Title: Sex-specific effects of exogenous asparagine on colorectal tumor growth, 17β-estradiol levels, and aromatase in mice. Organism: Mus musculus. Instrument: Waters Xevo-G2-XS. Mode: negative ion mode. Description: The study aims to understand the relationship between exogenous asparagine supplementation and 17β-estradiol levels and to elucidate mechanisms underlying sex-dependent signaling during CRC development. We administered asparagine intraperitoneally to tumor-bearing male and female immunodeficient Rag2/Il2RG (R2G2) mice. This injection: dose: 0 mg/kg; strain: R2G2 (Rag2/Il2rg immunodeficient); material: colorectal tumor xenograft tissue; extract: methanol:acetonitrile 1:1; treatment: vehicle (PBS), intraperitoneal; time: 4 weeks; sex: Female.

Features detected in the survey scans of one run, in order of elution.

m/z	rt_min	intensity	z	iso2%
488.306	2.58	1.6e3	-	-
1008.708	2.58	1.2e3	1	74
1114.601	2.58	9.7e2	1	-
826.596	2.59	1.6e3	-	-
214.995	2.59	1.4e3	-	-
900.568	2.59	1.0e3	-	-
1072.659	2.59	1.0e3	-	-
976.629	2.59	9.5e2	-	-
870.527	2.59	4.8e3	1	-
161.007	2.59	3.4e3	-	-
734.531	2.59	1.2e3	-	-
820.559	2.60	8.3e3	-	-
792.531	2.60	8.3e3	1	-
281.337	2.60	7.0e3	-	-
818.542	2.60	2.7e3	-	-
801.677	2.60	1.9e3	-	-
872.546	2.60	1.7e3	1	-
196.984	2.60	1.1e3	-	-
455.241	2.60	1.1e3	-	-
823.573	2.60	3.6e3	-	-
489.300	2.60	2.0e3	-	-
99.007	2.60	1.7e3	-	-
282.244	2.60	1.4e3	-	-
112.987	2.60	1.1e3	-	-
936.535	2.60	9.5e2	1	-
487.305	2.61	5.2e3	-	-
226.010	2.61	4.7e3	-	-
797.552	2.61	4.6e3	-	-
208.984	2.61	4.1e3	-	-
784.527	2.61	2.1e3	1	65
210.981	2.61	1.5e3	-	-
174.010	2.61	1.1e3	-	-
770.534	2.61	9.5e3	1	-
228.993	2.61	8.0e3	-	-
283.039	2.61	7.4e3	-	-
914.556	2.62	2.0e3	1	-
396.070	2.62	2.0e3	-	-
144.867	2.62	1.7e3	-	-
874.557	2.62	1.4e3	1	-
781.584	2.62	1.4e3	-	-
912.534	2.62	1.3e3	1	-
811.630	2.62	1.1e3	-	-
178.016	2.62	2.9e3	-	-
852.671	2.62	2.8e3	1	32
878.574	2.62	2.3e3	1	-
880.589	2.62	2.0e3	1	30
284.084	2.62	1.8e3	-	-
146.865	2.62	1.8e3	-	-
758.606	2.62	1.3e3	-	-
876.568	2.62	1.3e3	1	-
684.603	2.62	1.1e3	-	-
648.466	2.62	9.6e2	-	-
434.175	2.62	9.2e2	-	-
836.564	2.63	2.0e3	1	-
904.568	2.63	1.4e3	1	-
930.578	2.63	1.2e3	1	-
846.528	2.63	1.6e3	-	-
373.053	2.63	1.5e3	-	-
749.524	2.63	1.5e3	-	-
877.682	2.63	1.1e3	-	-
645.453	2.64	1.4e3	-	-
851.195	2.64	1.0e3	-	-
715.161	2.64	1.0e3	-	-
574.491	2.64	9.8e2	-	-
579.122	2.64	1.9e3	-	-
780.566	2.64	1.8e3	-	-
307.045	2.64	1.6e3	-	-
133.014	2.64	1.5e3	-	-
307.051	2.65	1.5e3	-	-
572.478	2.65	1.4e3	1	-
443.085	2.65	9.4e2	-	-
389.121	2.65	1.6e3	-	-
810.627	2.65	1.1e3	-	-
771.529	2.66	1.9e3	-	-
692.523	2.66	1.3e3	-	-
261.131	2.67	2.2e3	-	-
888.539	2.67	1.8e3	-	-
890.556	2.67	2.7e3	1	38
438.104	2.67	1.0e3	-	-
351.060	2.68	3.4e3	-	-
353.059	2.68	1.2e3	-	-
712.485	2.68	1.2e3	-	-
166.017	2.68	7.5e3	-	-
877.688	2.69	1.1e3	1	-
266.088	2.69	5.0e3	1	-
329.190	2.69	3.8e3	1	-
726.543	2.69	2.2e3	-	-
326.109	2.69	1.7e3	-	-
746.513	2.69	1.6e3	-	-
864.541	2.69	1.3e3	-	-
862.527	2.69	1.2e3	1	-
305.064	2.70	8.6e3	-	-
312.093	2.70	3.7e3	-	-
236.090	2.70	9.7e3	1	-
112.050	2.70	1.0e3	-	-
228.003	2.71	1.4e3	-	-
838.998	2.72	1.3e3	-	-
875.663	2.72	1.2e3	-	-
1185.736	2.72	6.3e3	1	-
526.334	2.72	2.3e3	1	61
945.336	2.72	1.4e3	-	-
724.493	2.72	1.4e3	-	-
851.665	2.73	7.4e3	1	-
1187.750	2.73	5.7e3	1	32
799.667	2.73	5.1e3	-	-
490.362	2.73	2.3e3	-	-
311.294	2.73	1.8e3	-	-
1159.716	2.73	3.1e3	1	-
488.348	2.73	2.8e3	1	-
524.324	2.73	1.9e3	-	-
592.362	2.73	1.8e3	2	-
997.015	2.73	1.1e3	-	-
506.288	2.73	1.1e3	-	-
1033.013	2.73	1.1e3	-	-
579.358	2.73	1.0e3	2	-
1196.678	2.73	9.7e2	-	-
309.278	2.74	2.6e3	-	-
766.529	2.74	1.5e3	-	-
640.328	2.74	1.1e3	-	-
981.017	2.74	1.1e3	-	-
870.013	2.74	9.7e2	-	-
593.371	2.74	1.8e3	2	-
963.008	2.74	1.2e3	-	-
834.676	2.74	1.0e3	-	-
1133.706	2.74	1.0e3	-	-
837.499	2.74	9.9e2	-	-
800.670	2.75	3.5e3	-	-
823.635	2.75	2.9e3	1	-
1161.729	2.75	2.1e3	1	-
944.677	2.75	2.0e3	-	-
802.001	2.75	1.2e3	-	-
520.291	2.75	9.4e2	-	-
748.333	2.75	9.4e2	-	-
1104.354	2.75	9.2e2	-	-
871.342	2.75	1.9e3	-	-
978.016	2.75	1.8e3	-	-
1016.018	2.75	1.5e3	-	-
678.328	2.75	1.4e3	-	-
925.009	2.75	1.3e3	-	-
981.007	2.75	1.1e3	-	-
963.675	2.75	1.1e3	-	-
1034.345	2.75	9.9e2	-	-
1033.670	2.75	9.7e2	-	-
910.672	2.75	9.6e2	-	-
303.233	2.75	9.6e2	-	-
873.006	2.75	9.6e2	-	-
980.675	2.76	3.0e3	1	-
1051.350	2.76	1.7e3	-	-
462.988	2.76	1.4e3	-	-
1017.343	2.76	1.2e3	-	-
1104.523	2.76	1.2e3	2	-
623.994	2.76	1.2e3	-	-
923.677	2.76	1.1e3	-	-
677.665	2.76	1.1e3	-	-
729.337	2.76	1.1e3	-	-
773.650	2.76	9.7e2	-	-
960.347	2.76	9.7e2	-	-
1012.009	2.76	9.4e2	-	-
622.658	2.76	9.4e2	-	-
873.337	2.76	2.9e3	-	-
982.007	2.76	2.0e3	-	-
837.000	2.76	1.5e3	2	-
1194.024	2.76	1.3e3	-	-
606.329	2.76	1.0e3	-	-
621.997	2.76	9.9e2	-	-
784.003	2.76	9.5e2	-	-
979.344	2.77	2.7e3	-	-
874.671	2.77	2.7e3	-	-
857.670	2.77	2.6e3	-	-
1052.018	2.77	2.4e3	-	-
418.345	2.77	2.2e3	-	-
192.065	2.77	2.1e3	-	-
925.677	2.77	2.0e3	-	-
876.003	2.77	1.6e3	-	-
1016.009	2.77	1.6e3	-	-
1018.005	2.77	1.2e3	-	-
515.991	2.77	1.2e3	-	-
924.345	2.77	1.1e3	-	-
1033.681	2.77	1.1e3	-	-
907.344	2.77	1.0e3	-	-
1118.764	2.77	9.6e2	-	-
197.971	2.77	9.3e2	-	-
1160.017	2.77	9.3e2	-	-
1105.690	2.77	9.2e2	-	-
178.063	2.78	7.7e3	-	-
282.248	2.78	2.8e3	-	-
195.974	2.78	2.1e3	-	-
927.672	2.78	1.9e3	-	-
659.328	2.78	1.8e3	-	-
785.001	2.78	1.6e3	-	-
731.995	2.78	1.5e3	-	-
942.678	2.78	1.5e3	-	-
677.660	2.78	1.4e3	-	-
641.667	2.78	1.4e3	-	-
502.308	2.78	1.4e3	-	-
1011.763	2.78	1.3e3	2	-
961.679	2.78	1.3e3	-	-
640.332	2.78	1.2e3	-	-
354.983	2.78	1.1e3	-	-
499.651	2.78	1.1e3	-	-
496.295	2.78	7.9e3	1	-
134.072	2.78	5.5e3	-	-
980.012	2.78	3.3e3	-	-
946.007	2.78	3.1e3	-	-
1050.018	2.78	2.0e3	1	-
416.329	2.78	1.7e3	-	-
659.994	2.78	1.5e3	-	-
193.978	2.78	1.5e3	-	-
909.339	2.78	1.3e3	-	-
676.332	2.78	1.3e3	-	-
910.004	2.78	1.2e3	-	-
1014.015	2.78	1.2e3	-	-
1049.349	2.78	1.2e3	-	-
766.003	2.78	1.1e3	-	-
1026.509	2.78	1.1e3	-	-
657.333	2.78	1.1e3	-	-
872.676	2.79	3.4e3	-	-
180.060	2.79	2.7e3	-	-
836.670	2.79	2.4e3	1	81
927.008	2.79	1.8e3	-	-
942.011	2.79	1.8e3	-	-
1015.347	2.79	1.6e3	-	-
657.995	2.79	1.5e3	-	-
997.012	2.79	1.3e3	-	-
977.349	2.79	1.3e3	1	-
908.006	2.79	1.1e3	-	-
1158.020	2.79	1.1e3	-	-
355.985	2.79	1.1e3	-	-
624.660	2.79	1.1e3	-	-
785.660	2.79	1.1e3	-	-
765.335	2.79	9.2e2	-	-
202.107	2.79	4.0e3	-	-
1052.008	2.79	2.3e3	-	-
871.681	2.79	2.3e3	3	-
926.342	2.79	1.9e3	-	-
837.008	2.79	1.7e3	3	-
1050.683	2.79	1.7e3	-	-
943.512	2.79	1.6e3	-	-
660.658	2.79	1.5e3	-	-
946.674	2.79	1.4e3	-	-
641.661	2.79	1.4e3	-	-
947.998	2.79	1.3e3	-	-
802.673	2.79	1.1e3	-	-
1053.336	2.79	1.1e3	-	-
767.331	2.79	1.0e3	-	-
984.006	2.79	1.0e3	-	-
1195.350	2.79	1.0e3	-	-
675.663	2.79	9.9e2	-	-
1196.020	2.79	9.4e2	-	-
458.302	2.80	3.7e3	1	-
944.012	2.80	3.4e3	1	-
874.004	2.80	3.1e3	-	-
981.345	2.80	2.6e3	-	-
870.677	2.80	2.0e3	-	-
945.340	2.80	2.0e3	-	-
697.329	2.80	1.8e3	-	-
692.669	2.80	1.6e3	-	-
943.344	2.80	1.6e3	-	-
658.658	2.80	1.5e3	-	-
1014.682	2.80	1.5e3	-	-
876.670	2.80	1.4e3	-	-
1193.353	2.80	1.3e3	-	-
928.341	2.80	1.2e3	-	-
623.329	2.80	1.2e3	-	-
1025.024	2.80	1.1e3	2	-
1091.268	2.80	9.8e2	-	-
1035.015	2.80	9.5e2	-	-
795.632	2.80	7.0e3	1	-
799.670	2.80	4.8e3	-	-
279.232	2.80	4.3e3	1	-
838.003	2.80	3.4e3	1	57
767.578	2.80	2.9e3	-	-
838.667	2.80	2.4e3	-	-
978.682	2.80	2.3e3	-	-
494.280	2.80	2.1e3	-	-
873.693	2.80	1.9e3	-	-
875.337	2.80	1.8e3	3	-
982.675	2.80	1.7e3	-	-
658.666	2.80	1.6e3	-	-
717.586	2.80	1.6e3	-	-
1106.016	2.80	1.6e3	1	-
640.996	2.80	1.6e3	-	-
498.988	2.80	1.4e3	-	-
1078.017	2.80	1.3e3	2	-
837.498	2.80	1.3e3	-	-
678.996	2.80	1.3e3	-	-
1079.515	2.80	1.2e3	2	-
929.007	2.80	1.1e3	-	-
1049.021	2.80	1.0e3	-	-
1013.251	2.80	1.0e3	2	-
1051.520	2.80	9.6e2	-	-
891.006	2.80	9.3e2	-	-
693.333	2.81	2.3e3	-	-
642.331	2.81	1.5e3	-	-
730.666	2.81	1.4e3	-	-
1194.690	2.81	1.3e3	-	-
1010.766	2.81	1.2e3	-	-
1103.021	2.81	1.1e3	2	-
766.666	2.81	1.1e3	-	-
1034.354	2.81	1.0e3	-	-
1018.016	2.81	1.0e3	-	-
1186.516	2.81	1.0e3	2	-
874.339	2.81	1.0e3	-	-
979.011	2.81	9.9e2	-	-
835.640	2.81	9.6e2	-	-
693.999	2.81	3.1e3	1	-
836.006	2.81	2.6e3	-	-
944.508	2.81	1.9e3	1	-
140.974	2.81	1.7e3	-	-
676.996	2.81	1.7e3	-	-
729.999	2.81	1.6e3	-	-
843.613	2.81	1.6e3	1	-
1052.679	2.81	1.4e3	3	-
908.676	2.81	1.3e3	-	-
998.013	2.81	1.2e3	-	-
962.342	2.81	1.1e3	-	-
697.993	2.81	1.1e3	-	-
622.664	2.81	1.1e3	-	-
833.626	2.81	9.9e2	-	-
785.670	2.81	9.8e2	-	-
661.330	2.81	9.3e2	-	-
819.613	2.82	5.2e3	1	-
943.013	2.82	1.9e3	-	-
1079.015	2.82	1.3e3	-	-
474.276	2.82	1.3e3	-	-
999.011	2.82	1.3e3	1	59
329.482	2.82	1.2e3	-	-
801.336	2.82	1.1e3	-	-
497.661	2.82	9.9e2	-	-
1013.267	2.82	9.4e2	-	-
694.665	2.82	3.6e3	-	-
695.331	2.82	3.2e3	-	-
390.313	2.82	2.4e3	-	-
691.562	2.82	2.3e3	-	-
623.993	2.82	1.6e3	-	-
409.986	2.82	1.4e3	-	-
783.667	2.82	1.2e3	-	-
499.656	2.82	1.2e3	-	-
731.331	2.82	1.2e3	-	-
784.334	2.82	1.1e3	-	-
1105.520	2.82	1.1e3	1	-
1010.260	2.82	1.1e3	-	-
1050.513	2.82	1.1e3	-	-
836.510	2.82	9.9e2	-	-
1092.262	2.82	9.9e2	-	-
942.506	2.82	9.8e2	-	-
1033.023	2.82	9.6e2	-	-
695.997	2.83	3.1e3	-	-
696.660	2.83	2.4e3	-	-
839.334	2.83	1.7e3	-	-
783.004	2.83	1.7e3	-	-
1011.262	2.83	1.2e3	-	-
946.508	2.83	1.2e3	2	-
392.309	2.83	1.2e3	-	-
1077.022	2.83	1.2e3	2	-
661.323	2.83	1.2e3	-	-
817.598	2.83	1.1e3	-	-
1064.764	2.83	1.1e3	2	-
980.343	2.83	1.1e3	-	-
468.262	2.83	1.6e3	-	-
625.326	2.83	9.4e2	-	-
432.287	2.84	3.7e3	1	-
196.027	2.84	6.6e3	-	-
711.518	2.85	6.2e3	1	39
821.623	2.85	5.2e3	1	-
793.593	2.85	4.4e3	-	-
791.580	2.85	3.8e3	1	-
251.076	2.85	2.7e3	-	-
106.979	2.85	2.3e3	-	-
210.981	2.85	1.3e3	-	-
1174.868	2.85	1.0e3	-	-
300.036	2.85	9.2e2	-	-
142.997	2.85	9.8e3	-	-
243.059	2.85	7.5e3	1	-
191.018	2.85	7.0e3	-	-
228.993	2.85	6.3e3	-	-
253.215	2.85	6.0e3	1	-
765.562	2.85	5.2e3	1	-
661.525	2.85	4.8e3	1	-
799.662	2.85	4.5e3	-	-
161.007	2.85	4.3e3	-	-
226.010	2.85	3.9e3	-	-
855.656	2.85	3.9e3	1	-
208.984	2.85	3.8e3	-	-
769.618	2.85	2.8e3	1	-
869.670	2.85	2.7e3	-	-
771.634	2.85	2.5e3	1	-
129.018	2.85	2.4e3	-	-
1006.695	2.85	2.3e3	-	-
386.210	2.85	2.2e3	-	-
843.654	2.85	2.2e3	1	-
134.893	2.85	2.0e3	-	-
211.095	2.85	1.8e3	-	-
228.006	2.85	1.7e3	-	-
572.477	2.85	1.7e3	1	-
444.331	2.85	1.6e3	-	-
1008.706	2.85	1.5e3	-	-
214.995	2.85	1.5e3	-	-
99.007	2.85	1.5e3	-	-
684.601	2.85	1.5e3	-	-
